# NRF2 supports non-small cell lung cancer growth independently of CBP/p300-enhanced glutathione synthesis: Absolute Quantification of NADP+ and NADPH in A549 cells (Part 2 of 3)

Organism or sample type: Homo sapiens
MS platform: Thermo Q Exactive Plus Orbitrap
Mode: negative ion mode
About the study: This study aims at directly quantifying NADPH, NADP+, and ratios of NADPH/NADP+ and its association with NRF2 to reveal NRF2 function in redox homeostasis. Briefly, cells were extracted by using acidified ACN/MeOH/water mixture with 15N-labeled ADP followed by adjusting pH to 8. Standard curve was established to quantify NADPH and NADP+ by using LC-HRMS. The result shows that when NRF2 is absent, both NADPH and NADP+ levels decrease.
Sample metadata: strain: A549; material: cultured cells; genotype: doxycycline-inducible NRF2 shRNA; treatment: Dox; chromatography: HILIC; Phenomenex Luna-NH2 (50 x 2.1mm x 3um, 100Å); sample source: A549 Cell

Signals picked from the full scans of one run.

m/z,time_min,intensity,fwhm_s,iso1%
310.902,4.31,4.3e5,449,-
172.951,4.31,8.6e4,10,-
142.020,4.31,1.6e6,2,-
60.017,4.32,1.9e6,3,-
99.007,4.32,2.2e5,5,-
402.995,4.34,8.1e4,3,-
155.947,4.35,1.8e6,3,-
76.970,4.35,3.1e5,4,-
99.007,4.35,2.1e5,3,-
310.036,4.35,1.0e5,13,24
60.017,4.35,1.9e6,5,-
94.981,4.35,1.1e6,4,-
96.970,4.35,6.7e5,2,2
82.954,4.36,4.2e5,2,-
142.021,4.37,1.6e6,5,-
78.959,4.37,7.1e5,5,-
96.970,4.39,6.6e5,2,-
174.955,4.39,9.1e5,450,-
76.970,4.41,3.3e5,2,-
401.078,4.41,1.1e5,21,25
172.951,4.41,9.2e4,8,-
94.981,4.41,1.1e6,2,-
132.982,4.41,3.0e5,2,-
99.007,4.41,2.1e5,3,-
258.921,4.41,1.6e5,231,-
73.030,4.42,4.0e5,5,-
209.009,4.42,1.2e5,3,-
156.944,4.43,1.3e6,3,-
82.954,4.43,4.7e5,4,-
116.929,4.43,2.6e5,4,-
73.030,4.46,3.9e5,3,-
83.025,4.46,2.1e5,10,-
60.017,4.46,1.9e6,3,-
175.043,4.46,1.0e6,5,-
96.970,4.47,6.0e5,4,-
172.951,4.47,9.4e4,7,-
82.954,4.50,3.8e5,4,-
76.970,4.50,3.6e5,5,-
99.007,4.50,2.3e5,8,-
73.030,4.50,3.9e5,2,-
142.020,4.52,1.6e6,6,-
94.981,4.52,1.2e6,8,-
73.030,4.52,4.0e5,8,-
141.012,4.52,2.8e5,13,-
172.951,4.52,9.4e4,10,-
155.947,4.53,1.9e6,12,-
175.043,4.53,1.1e6,6,-
132.982,4.53,3.1e5,8,-
311.902,4.53,9.6e4,284,-
82.954,4.53,3.8e5,2,-
116.929,4.53,2.3e5,8,-
294.889,4.54,1.1e5,315,-
60.017,4.54,1.9e6,1,-
78.959,4.54,6.0e5,2,-
448.005,4.55,1.1e5,4,-
172.952,4.55,9.4e4,4,-
426.023,4.55,8.4e5,4,10
431.008,4.55,2.9e5,3,12
336.899,4.55,2.6e5,212,-
370.923,4.55,7.1e4,101,-
60.017,4.58,1.7e6,2,-
96.970,4.58,5.1e5,2,-
60.017,4.59,1.9e6,2,-
380.016,4.59,9.1e4,3,-
175.043,4.60,1.0e6,2,-
78.959,4.60,5.6e5,9,-
76.970,4.60,3.0e5,4,-
99.007,4.60,2.3e5,5,-
60.017,4.61,1.8e6,2,4
156.944,4.61,1.2e6,8,-
293.891,4.61,1.7e5,392,-
154.942,4.61,1.3e5,16,-
284.057,4.61,9.8e4,3,16
94.981,4.62,1.1e6,10,-
328.047,4.62,6.6e5,4,18
96.970,4.62,5.1e5,11,-
172.951,4.62,9.2e4,12,-
371.868,4.62,7.0e4,53,-
175.043,4.62,9.9e5,3,-
76.970,4.65,3.2e5,4,-
154.953,4.65,1.1e5,63,-
82.954,4.66,3.9e5,9,-
116.929,4.66,2.5e5,11,-
360.970,4.66,1.5e5,3,-
60.017,4.67,1.9e6,3,3
338.989,4.67,1.1e6,4,6
141.012,4.67,2.7e5,4,-
127.002,4.68,1.9e6,3,-
175.043,4.69,1.0e6,3,-
132.982,4.69,3.0e5,3,-
155.947,4.70,1.8e6,3,-
82.954,4.70,3.3e5,2,-
110.025,4.71,1.5e5,4,-
344.049,4.71,1.2e5,7,-
60.017,4.72,1.8e6,3,4
175.043,4.73,9.9e5,2,-
343.047,4.73,6.6e5,8,-
299.056,4.73,9.1e4,5,20
127.002,4.75,1.9e6,2,-
155.947,4.76,1.8e6,8,-
61.989,4.76,1.0e6,13,-
99.007,4.76,2.1e5,12,-
172.951,4.76,9.4e4,15,-
127.002,4.77,2.0e6,2,-
94.981,4.77,1.1e6,3,-
175.043,4.77,1.0e6,2,-
76.970,4.77,3.3e5,2,-
132.982,4.77,3.3e5,5,-
136.992,4.77,8.1e4,143,-
285.046,4.78,7.5e4,4,-
110.025,4.79,1.4e6,3,5
196.062,4.79,2.7e5,4,11
240.052,4.79,1.3e6,4,12
284.041,4.79,5.8e5,4,-
418.031,4.79,4.2e5,4,16
440.013,4.79,2.2e5,4,17
127.002,4.80,1.9e6,3,-
364.027,4.80,2.8e5,4,12
128.036,4.80,1.4e5,4,-
386.009,4.80,1.1e5,4,-
424.048,4.80,7.8e4,4,20
175.043,4.80,9.9e5,3,-
116.929,4.80,2.6e5,4,-
132.982,4.82,3.6e5,3,-
96.970,4.83,4.2e5,2,-
82.954,4.83,3.6e5,16,-
172.951,4.83,9.9e4,14,-
141.012,4.84,2.9e5,11,-
94.981,4.84,1.1e6,1,-
73.030,4.85,4.1e5,4,-
94.981,4.86,1.1e6,1,-
225.004,4.86,2.8e5,5,8
93.035,4.86,8.6e4,6,-
116.929,4.87,2.1e5,4,-
172.966,4.87,8.5e4,20,-
141.012,4.88,3.2e5,7,-
96.970,4.88,4.2e5,3,-
76.970,4.88,3.1e5,4,-
141.013,4.88,3.0e5,3,-
154.942,4.88,1.3e5,8,-
99.007,4.89,2.3e5,6,-
172.952,4.89,1.1e5,7,-
60.017,4.90,2.0e6,4,3
60.017,4.92,1.9e6,1,-
175.043,4.93,1.1e6,6,-
78.959,4.93,4.2e5,5,-
132.982,4.93,3.7e5,6,-
155.947,4.94,1.7e6,6,-
142.020,4.94,1.6e6,5,-
76.970,4.94,3.3e5,4,-
156.944,4.94,1.2e6,10,-
96.970,4.95,4.0e5,3,-
142.020,4.96,1.5e6,2,-
76.970,4.98,3.3e5,11,-
175.043,4.98,1.1e6,2,-
116.929,4.99,2.2e5,11,-
155.947,5.01,1.8e6,10,-
142.020,5.01,1.6e6,4,-
132.982,5.01,3.8e5,3,-
172.951,5.02,8.2e4,4,-
83.025,5.03,2.1e5,39,-
132.982,5.04,4.2e5,5,-
154.941,5.06,1.4e5,17,-
172.951,5.06,8.8e4,5,-
60.017,5.08,1.9e6,2,3
73.030,5.08,4.0e5,17,-
96.970,5.08,3.5e5,3,-
99.007,5.08,2.2e5,10,-
127.002,5.08,1.9e6,5,-
156.944,5.10,1.1e6,4,-
442.017,5.10,1.2e5,5,15
94.981,5.10,1.1e6,6,-
172.951,5.12,1.0e5,9,-
175.043,5.13,1.0e6,8,-
78.959,5.13,4.4e5,2,-
96.970,5.13,3.4e5,1,-
127.002,5.14,1.9e6,2,-
132.982,5.14,4.0e5,3,-
289.469,5.14,1.6e5,6,-
172.951,5.15,9.3e4,12,-
155.947,5.15,1.7e6,4,-
156.944,5.16,1.1e6,10,-
481.978,5.16,8.7e5,6,11
78.959,5.16,4.2e5,6,-
503.960,5.16,1.4e5,6,14
132.982,5.17,4.0e5,3,-
96.970,5.17,3.3e5,5,-
116.929,5.17,2.0e5,5,-
94.981,5.17,1.1e6,2,-
175.043,5.17,9.9e5,2,-
73.030,5.17,4.0e5,2,-
76.970,5.17,2.9e5,1,-
225.004,5.18,1.4e5,7,11
73.030,5.19,3.6e5,2,-
127.002,5.19,1.9e6,4,-
155.947,5.19,1.7e6,2,-
94.981,5.19,1.1e6,2,-
61.021,5.20,7.0e4,9,-
82.954,5.21,2.8e5,6,-
116.929,5.22,2.1e5,8,-
96.970,5.23,3.2e5,2,4
155.947,5.24,1.6e6,3,-
83.025,5.24,2.0e5,8,-
60.017,5.25,1.9e6,5,-
132.982,5.25,4.0e5,3,-
175.043,5.26,1.0e6,3,-
99.007,5.26,2.2e5,13,-
68.996,5.26,1.2e5,41,-
338.989,5.26,8.9e4,5,-
403.556,5.26,7.8e4,6,-
60.017,5.27,1.7e6,1,-
76.970,5.29,3.2e5,3,-
82.954,5.29,2.6e5,4,-
127.002,5.32,1.9e6,1,-
156.944,5.32,1.1e6,1,-
78.959,5.32,5.1e5,5,-
141.012,5.32,3.0e5,8,-
172.951,5.32,9.4e4,12,-
96.970,5.32,3.2e5,8,-
142.020,5.33,1.5e6,4,-
99.007,5.34,1.9e5,3,-
155.947,5.34,1.6e6,7,-
78.959,5.34,5.7e5,1,-
132.982,5.35,4.5e5,6,-
127.002,5.36,1.8e6,4,-
175.043,5.36,1.0e6,7,-
78.959,5.36,6.1e5,4,-
82.954,5.36,3.0e5,1,-
289.961,5.37,3.6e5,7,5
580.930,5.37,1.1e5,7,-
240.977,5.37,8.8e4,7,-
602.913,5.37,8.2e4,7,17
482.962,5.38,1.6e6,7,10
402.995,5.38,5.0e5,7,9
504.944,5.38,3.3e5,8,12
156.944,5.38,1.1e6,5,-
82.954,5.39,2.4e5,1,-
175.043,5.40,1.0e6,4,-
61.989,5.40,1.0e6,18,-
83.025,5.40,1.9e5,11,-
76.970,5.41,3.2e5,7,-
60.017,5.41,1.9e6,1,-
155.947,5.41,1.8e6,4,-
94.981,5.41,1.2e6,12,-
132.982,5.41,4.3e5,6,-
82.954,5.45,2.2e5,3,-
60.017,5.46,1.9e6,2,-
172.951,5.46,9.0e4,13,-
94.981,5.47,1.1e6,3,-
76.970,5.47,3.2e5,7,-
96.970,5.47,3.2e5,3,-
60.017,5.47,1.9e6,2,-
155.947,5.48,1.8e6,6,-
156.944,5.48,1.1e6,3,-
175.043,5.48,1.0e6,6,-
132.982,5.48,4.0e5,2,3
127.002,5.49,1.8e6,1,-
94.981,5.50,1.1e6,4,-
127.002,5.52,1.9e6,4,-
82.954,5.52,2.7e5,5,-
154.941,5.52,1.2e5,11,-
73.030,5.52,4.2e5,11,-
132.982,5.54,3.8e5,3,-
76.970,5.54,3.0e5,3,-
78.959,5.54,3.2e5,9,-
94.981,5.55,1.1e6,2,-
96.970,5.55,3.0e5,5,-
99.007,5.55,2.3e5,8,-
132.982,5.56,4.0e5,2,2
155.947,5.58,1.7e6,3,-
156.944,5.58,1.1e6,6,-
127.002,5.58,1.8e6,3,-
94.981,5.60,1.2e6,3,-
116.929,5.60,2.0e5,4,-
155.002,5.61,3.7e5,10,-
61.021,5.61,7.3e4,5,-
127.002,5.64,1.8e6,2,-
94.981,5.64,1.1e6,2,-
175.043,5.64,1.0e6,4,-
132.982,5.64,4.0e5,5,-
76.970,5.64,3.1e5,4,-
154.941,5.64,1.3e5,8,-
73.030,5.65,3.6e5,2,-
96.970,5.65,2.7e5,7,-
68.996,5.66,1.2e5,17,-
155.947,5.67,1.8e6,4,-
156.944,5.67,1.2e6,5,-
78.959,5.67,2.9e5,3,-
132.982,5.68,4.3e5,2,-
127.002,5.69,2.0e6,3,-
94.981,5.69,1.1e6,2,-
155.947,5.70,1.6e6,5,-
96.970,5.70,2.8e5,6,-
172.952,5.70,1.0e5,7,-
141.012,5.70,2.6e5,8,-
76.970,5.71,3.1e5,3,-
330.947,5.71,6.7e4,264,-
209.041,5.71,6.6e4,7,-
419.089,5.73,1.2e6,9,24
175.043,5.73,1.0e6,5,-
132.982,5.73,4.1e5,3,-
154.942,5.74,1.1e5,3,-
60.017,5.74,1.9e6,2,-
78.959,5.74,2.8e5,5,-
83.025,5.75,2.0e5,18,-
141.012,5.75,2.9e5,6,-
154.941,5.75,1.2e5,5,-
60.017,5.76,1.8e6,1,3
156.944,5.76,1.1e6,4,-
173.958,5.78,1.2e6,31,-
73.030,5.78,4.1e5,9,-
172.952,5.78,9.1e4,4,-
142.020,5.78,1.6e6,4,-
116.929,5.78,2.1e5,11,-
132.982,5.80,4.2e5,3,-
78.959,5.80,2.5e5,1,-
94.981,5.80,1.1e6,3,-
155.947,5.81,1.7e6,3,-
156.944,5.81,1.1e6,4,-
76.970,5.81,3.0e5,3,-
96.970,5.81,2.6e5,5,-
61.989,5.82,9.9e5,28,-
127.002,5.83,1.8e6,4,-
83.025,5.84,2.1e5,5,-
73.030,5.86,3.4e5,3,-
371.539,5.86,2.5e5,7,10
127.002,5.87,1.8e6,3,-
156.944,5.87,1.0e6,3,-
76.970,5.87,3.3e5,6,-
94.981,5.87,1.1e6,4,-
78.959,5.87,2.9e5,6,-
172.951,5.87,8.0e4,7,-
96.970,5.88,2.6e5,4,6
132.982,5.90,4.3e5,3,-
127.002,5.91,1.8e6,2,-
94.981,5.91,1.1e6,2,-
68.996,5.91,1.2e5,7,-
78.959,5.91,2.9e5,1,-
156.944,5.92,1.1e6,2,-
132.982,5.92,5.1e5,4,-
99.007,5.93,2.0e5,3,-
82.954,5.93,2.4e5,3,-
155.947,5.94,1.9e6,10,-
156.944,5.94,1.2e6,4,-
175.043,5.94,1.1e6,7,-
78.959,5.95,3.1e5,4,-
96.970,5.95,2.5e5,6,-
360.977,5.95,1.2e5,373,10
116.929,5.96,2.1e5,9,-
172.951,5.96,8.8e4,9,-
521.008,5.96,6.7e4,13,-
99.007,5.97,2.0e5,7,-
374.993,5.99,1.2e6,379,-
527.971,5.99,5.0e5,11,-
132.982,5.99,4.5e5,1,-
141.012,5.99,2.8e5,14,-
625.939,5.99,1.6e5,11,18
507.993,5.99,1.1e5,11,12
549.954,5.99,1.1e5,13,-
523.991,5.99,9.8e4,11,-
134.048,5.99,7.5e4,13,-
83.025,5.99,2.1e5,16,-
154.942,5.99,1.3e5,18,-
76.970,6.00,3.3e5,4,-
68.996,6.00,1.3e5,5,-
60.017,6.00,1.8e6,1,3
175.043,6.00,1.0e6,3,-
82.954,6.00,2.6e5,3,-
301.977,6.01,7.6e4,12,-
155.947,6.01,1.6e6,2,-
506.992,6.01,3.7e5,12,-
603.958,6.01,2.4e5,12,-
528.974,6.01,6.9e4,13,-
301.475,6.02,5.0e5,12,-
127.002,6.04,1.7e6,3,-
94.981,6.04,1.1e6,8,-
82.954,6.05,2.7e5,3,-
172.951,6.05,8.8e4,11,-
96.970,6.05,2.3e5,4,-
116.929,6.05,2.2e5,7,-
78.959,6.06,3.0e5,5,-
127.002,6.06,1.8e6,2,-
156.944,6.06,1.0e6,2,-
60.017,6.07,1.8e6,2,-
76.970,6.07,3.3e5,5,-
132.982,6.09,4.1e5,5,-
78.959,6.09,2.6e5,3,-
116.929,6.09,2.0e5,3,-
172.952,6.09,8.7e4,6,-
156.944,6.10,1.1e6,2,-
155.947,6.11,1.8e6,10,-
175.043,6.11,1.1e6,6,-
99.007,6.11,2.2e5,3,-
60.017,6.12,1.9e6,4,3
127.002,6.12,1.8e6,3,-
78.960,6.14,2.2e5,3,-
60.017,6.14,1.8e6,2,-
116.929,6.15,2.3e5,4,-
132.982,6.16,4.1e5,6,-
173.958,6.17,1.2e6,189,-
